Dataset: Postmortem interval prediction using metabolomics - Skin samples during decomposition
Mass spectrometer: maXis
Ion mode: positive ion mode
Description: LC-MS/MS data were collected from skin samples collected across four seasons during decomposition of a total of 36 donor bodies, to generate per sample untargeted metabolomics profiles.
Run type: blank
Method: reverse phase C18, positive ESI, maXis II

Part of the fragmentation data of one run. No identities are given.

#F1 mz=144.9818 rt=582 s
(144.9794 1.000)|(121.9668 0.914)|(123.9352 0.231)

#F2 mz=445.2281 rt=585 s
(443.3271 1.000)|(259.0485 0.722)|(443.2672 0.683)|(390.1461 0.579)|(429.0762 0.508)|(253.1400 0.484)|(389.1729 0.429)|(173.1150 0.333)|(333.1115 0.333)|(163.0765 0.302)|(371.2268 0.294)|(389.1473 0.270)|(163.1476 0.246)|(443.2032 0.246)

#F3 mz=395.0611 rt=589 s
(337.1024 1.000)|(331.1732 0.180)|(377.2502 0.166)|(181.0216 0.146)|(338.0692 0.146)|(189.1559 0.127)|(301.2556 0.111)|(367.1775 0.105)|(189.1057 0.100)|(372.2045 0.100)|(338.1309 0.095)|(336.3835 0.084)|(158.9617 0.061)|(345.1052 0.057)|(393.1805 0.057)|(339.3927 0.043)

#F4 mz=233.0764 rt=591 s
(233.0777 1.000)|(217.0878 0.117)|(190.8993 0.095)|(208.8977 0.081)|(153.9292 0.066)|(173.0738 0.048)

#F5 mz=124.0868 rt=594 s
(124.0874 1.000)|(107.0600 0.010)

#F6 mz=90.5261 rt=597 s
(87.0034 1.000)|(87.9983 0.304)|(77.9877 0.209)

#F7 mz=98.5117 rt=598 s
(87.0021 1.000)|(96.0056 0.415)|(86.9639 0.372)|(88.0072 0.328)|(90.9264 0.273)|(89.9616 0.257)|(90.9495 0.213)

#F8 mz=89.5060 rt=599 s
(87.0041 1.000)|(77.9979 0.077)|(82.9943 0.027)|(78.9979 0.018)|(81.9370 0.017)|(77.9452 0.016)

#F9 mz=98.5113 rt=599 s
(90.9476 1.000)|(96.0026 0.854)|(87.0037 0.562)|(90.9306 0.382)

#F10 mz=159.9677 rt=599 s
(159.9703 1.000)|(115.9677 0.316)|(116.9709 0.204)|(124.9744 0.191)|(140.9570 0.183)|(109.1056 0.175)|(150.9535 0.162)|(90.9741 0.159)|(148.9544 0.143)|(101.9510 0.141)|(116.9549 0.125)|(153.9469 0.125)|(105.0284 0.117)|(111.9745 0.117)|(129.9669 0.111)|(131.9619 0.106)|(155.9721 0.103)|(108.9471 0.101)
